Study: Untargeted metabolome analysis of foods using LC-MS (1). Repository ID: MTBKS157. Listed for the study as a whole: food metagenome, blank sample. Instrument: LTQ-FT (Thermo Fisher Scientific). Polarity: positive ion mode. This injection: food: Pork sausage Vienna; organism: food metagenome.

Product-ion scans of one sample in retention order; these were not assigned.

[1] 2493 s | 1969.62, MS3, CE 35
very strong (60-100%): m/z 1839.8801 1898.0286 1932.0645
strong (25-60%): m/z 1816.6665 1954.8171 1962.5300
medium (5-25%): m/z 1720.3938 1734.3235 1915.4304 1920.2451 1925.4331 1933.3567 1948.6360 1953.0381
weak (0-5%): m/z 1762.9043 1776.9817 1864.5776 1919.3118 1951.7600

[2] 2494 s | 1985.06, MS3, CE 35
very strong (60-100%): m/z 1943.7271
strong (25-60%): m/z 1965.1155 1973.7419
medium (5-25%): m/z 1790.4233 1791.5449 1798.2012 1831.3000 1833.8657 1856.7720 1858.7644 1874.8279 1902.8481 1931.0955 1962.1836 1977.5959
weak (0-5%): m/z 1880.2642 1921.0032 1953.2732 1959.7996

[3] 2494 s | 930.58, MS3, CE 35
very strong (60-100%): m/z 441.6975 463.6409 498.4523 749.4891 814.7463
strong (25-60%): m/z 302.2514 567.6705 602.5030 701.4866 709.8860 712.1472 744.6532 912.4086
medium (5-25%): m/z 502.5476 707.2145 800.9636 847.3271 872.6237

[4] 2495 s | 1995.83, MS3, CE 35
very strong (60-100%): m/z 1933.1704 1983.0808
strong (25-60%): m/z 1894.3162 1934.3284 1981.3838 1987.9187 1991.8396
medium (5-25%): m/z 1736.1055 1773.7336 1812.7324 1828.5151 1868.5625 1896.2598 1926.8005 1941.7986 1942.9709 1944.9392 1949.0281 1952.9160 1955.9158 1967.6243 1972.9736 1980.5347 1986.2405 1990.8313
weak (0-5%): m/z 1704.4561 1803.5068 1964.8884

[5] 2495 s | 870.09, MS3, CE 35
very strong (60-100%): m/z 819.9123 825.8638
strong (25-60%): m/z 755.2707 767.1240 784.7890 799.8904 820.5240 832.4232
medium (5-25%): m/z 350.4868 377.4413 440.1534 568.4819 617.8582 774.5064 777.2693 783.0115 784.0544 795.7465 799.1522 812.4654 815.5775 817.7549 826.5361 841.3563 842.1251 849.8138 852.6378 857.9313

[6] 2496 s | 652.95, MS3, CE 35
very strong (60-100%): m/z 599.5755 619.6436
strong (25-60%): m/z 523.1907 600.3017 624.3416 644.0965
medium (5-25%): m/z 213.0643 312.1867 357.9830 366.5339 373.1613 413.1836 520.4086 560.7756 564.1295 577.2991 578.2777 589.8649 598.6789 601.1716 610.5652 632.5049 641.7103
weak (0-5%): m/z 352.7419 375.4838 387.1084 576.5945 585.6146

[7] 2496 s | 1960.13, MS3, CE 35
very strong (60-100%): m/z 1915.4238 1944.4141
strong (25-60%): m/z 1770.0835 1896.7690 1914.2222
medium (5-25%): m/z 1162.9661 1767.8518 1855.4128 1859.2983 1889.1125 1891.2405 1894.0029 1895.7268 1898.6826 1906.8440 1929.8486 1931.5984 1933.0940 1936.1594 1937.9800 1942.8850
weak (0-5%): m/z 1786.1328 1845.6428 1863.2478 1894.7532 1903.0718 1946.8357 1958.4844

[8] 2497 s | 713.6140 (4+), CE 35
very strong (60-100%): m/z 1986.3385
strong (25-60%): m/z 870.2047
medium (5-25%): m/z 652.9991 677.1771 870.9883 1925.4137 1929.3241 1932.3824 1944.9481 1978.2224
weak (0-5%): m/z 821.4426 825.8155 1847.7377 1982.1194 1997.8077

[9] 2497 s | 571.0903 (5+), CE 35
very strong (60-100%): m/z 653.3870 1936.7355 1968.5511 1970.2396
strong (25-60%): m/z 652.6818 1924.2722 1982.2758
medium (5-25%): m/z 542.1107 620.0858 625.0589 677.1649 684.3997 767.1750 799.3560 1779.7423 1859.8000 1913.0153 1947.6281 1951.9025 1958.3524 1962.3596 1964.6736 1980.5002 1984.4226 1985.1261 1990.9738 1993.5940 1999.2777

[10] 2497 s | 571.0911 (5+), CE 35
very strong (60-100%): m/z 653.0629
medium (5-25%): m/z 522.5490 541.9726 599.7922 648.7728 1892.9882 1900.5306 1986.4205 1987.8328 1994.6453 1999.7791
weak (0-5%): m/z 542.7211 1879.3627 1919.0614

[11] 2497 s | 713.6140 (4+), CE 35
very strong (60-100%): m/z 870.3442
medium (5-25%): m/z 677.0858 677.7231 825.9064 864.5546 1826.6755 1999.6481
weak (0-5%): m/z 652.9131 1961.3235

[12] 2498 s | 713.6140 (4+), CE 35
very strong (60-100%): m/z 870.2266
strong (25-60%): m/z 1969.5282 1990.2484 1997.8124
medium (5-25%): m/z 677.3189 838.2717 864.7054 1956.9329 1966.2682 1985.6830 1989.0280 1992.8546 1994.6686
weak (0-5%): m/z 600.1336 652.8001 1913.9421 1920.5583 1937.2274 1946.1517 1974.0822 1976.3113 1996.0690

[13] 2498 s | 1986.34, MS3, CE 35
very strong (60-100%): m/z 1982.9893
medium (5-25%): m/z 1908.1580 1927.3513 1936.5876 1941.1445 1969.8708 1971.0024
weak (0-5%): m/z 1820.8247 1917.2307

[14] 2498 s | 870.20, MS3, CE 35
very strong (60-100%): m/z 825.6387
strong (25-60%): m/z 784.3237 799.2226 799.9342 826.4152 831.8784
medium (5-25%): m/z 312.3614 391.5694 589.7868 652.9379 682.4315 697.5473 713.9530 732.7108 733.3730 735.1702 766.7906 782.7754 788.2365 793.5396 812.3364 815.4299 819.9522 837.7072 840.9351 852.5002 855.4472 858.3926

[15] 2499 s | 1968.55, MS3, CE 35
very strong (60-100%): m/z 1926.8352 1959.7656
strong (25-60%): m/z 1909.4695 1924.3118
medium (5-25%): m/z 1767.1121 1861.7617 1871.0037 1892.7566 1899.3145 1925.3638 1928.4182 1930.9719 1934.6763 1939.1628
weak (0-5%): m/z 1732.1760 1780.1614 1828.5967 1850.4038 1880.4355 1887.5125 1958.6301

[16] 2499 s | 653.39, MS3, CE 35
very strong (60-100%): m/z 599.6037
strong (25-60%): m/z 600.2682 619.6624 624.1762
medium (5-25%): m/z 212.9075 357.8378 523.0582 523.7866 533.5291 545.5425 555.0145 561.0214 577.3154 590.4108 615.2844 617.3174 620.5196 624.7762 626.2344 638.1529 644.3362
weak (0-5%): m/z 252.3096 312.2327 502.3968 554.3045 598.4060 610.4927 616.3096

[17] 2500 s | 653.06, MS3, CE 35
very strong (60-100%): m/z 599.5018 619.6868
strong (25-60%): m/z 600.3715
medium (5-25%): m/z 213.0679 502.7856 514.6231 523.5521 545.0714 560.6799 577.3401 623.3471 624.3024 626.5373 639.4783
weak (0-5%): m/z 228.3353 465.9414 551.6731 609.4337 630.4438 633.0995 640.5310 643.6071

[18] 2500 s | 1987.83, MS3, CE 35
very strong (60-100%): m/z 1984.1665
strong (25-60%): m/z 1970.1738
medium (5-25%): m/z 1815.0991 1918.1526 1928.9841 1941.7688 1944.5984 1956.3162 1964.0076 1967.2815 1980.3452
weak (0-5%): m/z 1884.7717 1893.3186 1904.3079 1926.0242 1930.1555 1974.2532

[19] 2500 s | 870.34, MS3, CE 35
very strong (60-100%): m/z 825.9180
strong (25-60%): m/z 793.8210 820.2558
medium (5-25%): m/z 365.3598 391.4540 590.9619 667.3256 680.5266 696.3144 698.3199 761.5339 766.4278 771.0833 782.9894 783.8270 799.4241 800.1985 812.6404 814.3215 815.2678 825.0707 826.5818 832.0636 833.1821 838.9651 841.4688 852.4219 867.4232

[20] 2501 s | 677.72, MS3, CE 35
very strong (60-100%): m/z 555.4374 599.6360
strong (25-60%): m/z 503.1109 613.2856 639.6319 644.2676 648.4834 653.0772
medium (5-25%): m/z 390.9012 393.0282 455.1235 512.5002 523.3754 554.1851 584.0893 589.9492 592.7982 600.2767 618.5577 637.0901 654.3274 657.5856 658.7457
weak (0-5%): m/z 350.1183 427.3351 556.0987

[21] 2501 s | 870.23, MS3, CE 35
very strong (60-100%): m/z 799.3808 825.8576 840.6060
strong (25-60%): m/z 590.2249 784.4464 815.8956 831.7059 837.8016 841.5483 858.3403
medium (5-25%): m/z 523.4046 581.4023 696.6309 697.6132 734.6517 765.4334 774.0107 777.0558 782.8360 787.3947 795.4362 812.3559 814.8511 817.3972 818.2770 820.0778 832.3830 849.6569

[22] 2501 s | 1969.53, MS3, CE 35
very strong (60-100%): m/z 1842.3340 1943.7273 1950.0125 1958.1926
strong (25-60%): m/z 1849.6086 1915.7837 1942.2273 1946.4651
medium (5-25%): m/z 1908.4988 1918.3674 1929.9602 1934.7527 1938.3115 1951.8784 1954.7314 1960.3022 1967.0264
weak (0-5%): m/z 1278.7224 1839.0940 1869.4036 1909.4915 1924.2588 1928.9128

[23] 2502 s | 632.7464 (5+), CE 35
very strong (60-100%): m/z 778.2582
strong (25-60%): m/z 415.3482
medium (5-25%): m/z 406.3785 415.9774 473.9799 554.5394 693.7474 694.6725 702.0718 739.1873 750.6075 801.6357 946.5458 1980.6573
weak (0-5%): m/z 603.4024 604.4075 731.4428 732.6279 740.3343 829.7030 832.5154 865.2861 938.6298 1861.1456 1878.5421 1942.1052

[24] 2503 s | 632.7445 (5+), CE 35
very strong (60-100%): m/z 415.4994 778.1381 1987.9337
strong (25-60%): m/z 779.1051 1949.6490 1977.6620 1979.9298
medium (5-25%): m/z 406.4961 474.0228 554.5999 603.4535 693.5865 694.2104 739.2621 740.1406 750.6219 751.4592 772.1785 831.6202 946.6396 1861.4454 1913.7483 1921.2732 1976.2576
weak (0-5%): m/z 829.7418 832.4998 833.3400 1991.7179

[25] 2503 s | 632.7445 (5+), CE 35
very strong (60-100%): m/z 415.4808 778.0690
strong (25-60%): m/z 778.7319
medium (5-25%): m/z 406.2936 416.5564 474.0046 554.7167 603.4450 693.6225 694.4019 739.1183 739.8846 750.2653 750.9748 801.2624 831.1237 832.2947 946.6132 1906.6667 1991.7821
weak (0-5%): m/z 397.4925 604.3190 731.4252 751.9958 853.6657 1908.6195 1955.2728 1995.1097

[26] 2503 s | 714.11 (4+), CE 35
very strong (60-100%): m/z 870.0668 870.6870 1968.6051
strong (25-60%): m/z 677.2211
medium (5-25%): m/z 599.5673 653.0342 680.5210 681.1404 864.9299 1853.8622 1914.3944 1928.3787 1939.7902 1946.2572 1957.8593 1974.4650
weak (0-5%): m/z 656.9853 701.6432 703.6028 766.4370 800.2521 860.4626 901.9570 903.5346 907.1923 1869.9291 1924.5299 1944.3054

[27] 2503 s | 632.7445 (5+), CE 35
very strong (60-100%): m/z 415.4565 778.0036
strong (25-60%): m/z 778.6794 1970.3785
medium (5-25%): m/z 406.3716 473.8243 554.6522 603.4807 693.6724 694.5498 702.2050 731.3347 738.9995 739.8026 750.3187 750.9897 780.6151 801.0380 830.2940 831.3089 832.6581 865.2922 938.6914 946.6219 1923.5819 1953.5516
weak (0-5%): m/z 853.4925 1973.6458

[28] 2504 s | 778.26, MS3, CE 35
very strong (60-100%): m/z 702.0207 707.4930 744.7659 750.6729
strong (25-60%): m/z 279.2483 289.1473 492.4034 541.2124 562.1695 575.9510 579.6832 587.0435 603.3832 604.3928 683.5034 690.0446 693.8956 694.5938 695.9873 732.3848 734.6960 740.3660 748.6882
medium (5-25%): m/z 342.4188 639.4979 702.9979 706.6568 749.3301

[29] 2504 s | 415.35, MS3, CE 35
very strong (60-100%): m/z 406.3446
strong (25-60%): m/z 397.6451 406.9734
medium (5-25%): m/z 199.0854 227.0036 351.4481 366.8569 375.8848 388.5095
weak (0-5%): m/z 254.1276 284.2552 408.1795

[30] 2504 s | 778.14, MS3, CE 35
very strong (60-100%): m/z 693.8914 750.9212
strong (25-60%): m/z 441.2527 473.7252 725.2281 733.9282 740.4874 748.0075 749.0906 763.0220 766.3235
medium (5-25%): m/z 373.2450 580.4753 600.3925 603.4871 604.5584 626.2099 635.9806 643.0657 644.7886 665.4058 669.2345 671.5721 684.5234 689.5491 703.1231 731.3475 739.4307

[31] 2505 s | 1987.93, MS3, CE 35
very strong (60-100%): m/z 1832.4724 1956.6023 1985.2219
strong (25-60%): m/z 1961.0608 1973.9983 1976.1450
medium (5-25%): m/z 669.6958 1812.8853 1819.9114 1842.5076 1846.5579 1878.3323 1885.4126 1937.2996 1948.8840 1952.9856 1959.2712 1971.5164 1973.3186 1977.3938 1978.4104 1981.7642
weak (0-5%): m/z 1887.2537 1922.6895 1957.4304 1967.9155 1970.3625 1972.7024

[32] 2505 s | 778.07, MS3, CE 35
very strong (60-100%): m/z 693.7668 702.0028 750.5311
strong (25-60%): m/z 441.3547 573.3668 579.7517 645.2612 696.1071 728.6616 731.3987 732.3528 740.4064 751.1387
medium (5-25%): m/z 342.3019 490.6641 522.0524 557.5660 588.6481 643.8528 663.4046 694.4611 696.9161 697.5581 699.0179 705.7310 708.1017 716.9878 727.6760

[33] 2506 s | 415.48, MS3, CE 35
very strong (60-100%): m/z 406.5377
medium (5-25%): m/z 227.2377 366.7858 384.3888 397.3378
weak (0-5%): m/z 199.0769 351.2791 367.4044 375.5317 376.2698 407.5075

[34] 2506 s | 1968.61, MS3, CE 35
very strong (60-100%): m/z 1940.6328 1954.0991
strong (25-60%): m/z 1857.9746 1871.0554 1900.1982 1946.4170 1949.5710
medium (5-25%): m/z 546.0402 1204.0526 1287.6431 1772.0720 1781.7014 1813.0259 1859.9519 1880.0962 1887.9099 1911.0627 1921.1423 1925.3640 1931.9929 1938.4050 1942.4653 1950.4934
weak (0-5%): m/z 1017.3613 1919.9348 1924.2205 1927.9587 1956.1570

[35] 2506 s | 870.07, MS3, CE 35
very strong (60-100%): m/z 799.5493 825.7086
strong (25-60%): m/z 783.7735 826.3569 841.1672
medium (5-25%): m/z 445.0213 494.0602 589.7928 590.4907 623.0826 639.5055 657.5523 712.1466 714.4796 749.9222 753.1631 754.2532 755.6960 782.0322 795.4843 796.6036 800.3459 815.4805 832.0694 840.5289 857.8353 858.7890 859.4407

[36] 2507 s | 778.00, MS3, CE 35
very strong (60-100%): m/z 701.7826 739.9924
strong (25-60%): m/z 473.8568 644.4211 693.9343 694.7275 735.0490 745.0295 750.7995 766.5882
medium (5-25%): m/z 413.0026 438.3388 456.4169 488.2297 596.4747 616.1718 636.0681 663.7344 673.7434 684.9655 686.2626 692.2310 711.1215 731.5789 732.5498 738.8252 740.6299 756.5800

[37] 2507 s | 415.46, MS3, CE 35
very strong (60-100%): m/z 406.5997
strong (25-60%): m/z 226.9859
medium (5-25%): m/z 351.4481 397.7018 398.3788 410.9218
weak (0-5%): m/z 283.9431 355.8493 358.3813 362.2177 376.4454

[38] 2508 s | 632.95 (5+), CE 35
very strong (60-100%): m/z 415.5142 778.2946
medium (5-25%): m/z 406.5019 416.3834 473.9972 554.6823 603.5778 693.7463 694.3787 701.9728 738.9828 739.6445 750.7650 777.6735 801.2005 831.3052 946.7045 1873.0028 1964.0255 1978.5470 1984.0570 1997.2062
weak (0-5%): m/z 586.6624 644.5718 731.5297 829.6825 832.4911 865.2715

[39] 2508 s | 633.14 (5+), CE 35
very strong (60-100%): m/z 415.5517 778.0370
strong (25-60%): m/z 739.1705 778.6967
medium (5-25%): m/z 406.5997 416.4768 474.0360 554.8799 586.8069 603.5532 693.3701 694.1542 694.9749 701.6177 739.8534 750.2712 751.0776 801.2012 831.2419 832.4772 865.2400 938.7534 945.6321 946.5589 1855.4056 1962.4343 1990.9813 1998.3875

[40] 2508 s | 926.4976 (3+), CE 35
very strong (60-100%): m/z 1986.0621
strong (25-60%): m/z 1195.3518 1259.1025 1987.3390
medium (5-25%): m/z 703.1031 844.3488 899.2007 909.4164 1121.0999 1138.5513 1186.4624 1259.7683 1913.4164 1935.0950 1941.8489 1944.0979 1963.8102 1967.0515 1978.8147 1990.0095 1997.4222
weak (0-5%): m/z 502.5050 748.6578 801.0230 810.1376 877.8882 1054.2201 1059.8107

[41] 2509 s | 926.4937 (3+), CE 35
very strong (60-100%): m/z 1195.4463 1944.9777
strong (25-60%): m/z 1138.9254 1186.7681 1259.6584 1970.3534 1974.1161 1999.2692
medium (5-25%): m/z 389.2426 502.4426 810.2357 878.2671 907.9985 908.7073 914.9678 963.5999 1089.8192 1129.9716 1139.7292 1159.7277 1185.9619 1196.2333 1259.0082 1316.5510 1317.3163 1862.9750 1960.1735 1989.4827

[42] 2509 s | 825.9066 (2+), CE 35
very strong (60-100%): m/z 1051.5284
strong (25-60%): m/z 1052.3201
medium (5-25%): m/z 274.8752 588.0222 616.9962 696.8162 701.0040 727.2613 741.4341 750.4391 759.4542 760.0646 798.7874 862.0748 870.0319 886.1777 891.7597 900.3034 930.1973 933.8298 984.9398 1008.9177 1035.9152 1040.7646 1263.2377 1317.7220 1418.9952 1611.3606

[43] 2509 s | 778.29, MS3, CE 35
very strong (60-100%): m/z 731.4632 739.6509 751.4168
strong (25-60%): m/z 432.1292 441.7181 471.4511 571.1135 575.2736 604.3431 664.5105 693.3307 693.9503 699.0109 702.1437 717.5253 752.4388 762.4236
medium (5-25%): m/z 389.4568 522.2045 556.5807 580.1871 644.2502 659.3077 674.4416 694.9601 697.0547 740.7494 763.5354

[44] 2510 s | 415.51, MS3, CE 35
very strong (60-100%): m/z 406.5416
strong (25-60%): m/z 397.2331 407.4432
medium (5-25%): m/z 198.9760 200.0518 358.4079
weak (0-5%): m/z 345.1158

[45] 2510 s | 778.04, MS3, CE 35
very strong (60-100%): m/z 644.9831 694.4133 750.4882
strong (25-60%): m/z 388.9745 400.1931 643.8229 730.4501 754.7501 756.0526
medium (5-25%): m/z 349.2996 446.5613 485.3785 490.3198 531.4503 536.0079 564.0563 570.7726 604.5322 616.5598 621.3909 634.9044 637.5018 692.0770 701.9434 702.6914
weak (0-5%): m/z 732.5293

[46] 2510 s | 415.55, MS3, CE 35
very strong (60-100%): m/z 406.3922
strong (25-60%): m/z 397.4774
medium (5-25%): m/z 227.0766 284.2500 357.7531 376.0833 388.8795 394.6285 398.5520 401.6107
weak (0-5%): m/z 128.9623 199.1615 407.3476 408.2202

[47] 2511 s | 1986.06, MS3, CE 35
very strong (60-100%): m/z 1973.2463
strong (25-60%): m/z 1929.4417 1978.3088
medium (5-25%): m/z 1810.6335 1874.5703 1880.7498 1886.8665 1939.1038 1951.3076 1952.2190 1962.9529 1975.8320 1980.0740 1983.1541
weak (0-5%): m/z 1843.2151 1884.1633 1899.4160 1942.0317 1955.2471

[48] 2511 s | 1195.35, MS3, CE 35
very strong (60-100%): m/z 1079.1056 1176.4990
strong (25-60%): m/z 474.2962 882.8212 903.5145 949.5460 972.6929 1005.7281 1018.5437 1116.3464 1119.3569 1131.4135 1172.1147 1177.4995
medium (5-25%): m/z 885.7657 893.3853 912.8514 915.5203 1093.8589 1139.1393 1154.4397

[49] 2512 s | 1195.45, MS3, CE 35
very strong (60-100%): m/z 1022.6385 1128.7642
strong (25-60%): m/z 787.3918 999.9102 1001.4048 1063.7555 1085.6384 1142.6609 1149.4595 1163.1594 1168.9253
medium (5-25%): m/z 736.4324 771.6177 839.7688 973.3339 1181.1842

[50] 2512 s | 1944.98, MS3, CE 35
very strong (60-100%): m/z 1848.2805
strong (25-60%): m/z 1874.1682 1883.3967 1888.3486 1927.3479
medium (5-25%): m/z 1451.7986 1736.7935 1782.7737 1826.4250 1835.3494 1837.6682 1890.0396 1903.7361 1907.8728 1909.8926 1910.8252 1917.2085 1929.3447 1930.0400
weak (0-5%): m/z 1556.3738 1840.3591 1914.6560

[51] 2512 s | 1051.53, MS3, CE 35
very strong (60-100%): m/z 953.2080 1012.2542
medium (5-25%): m/z 647.8553 921.8958
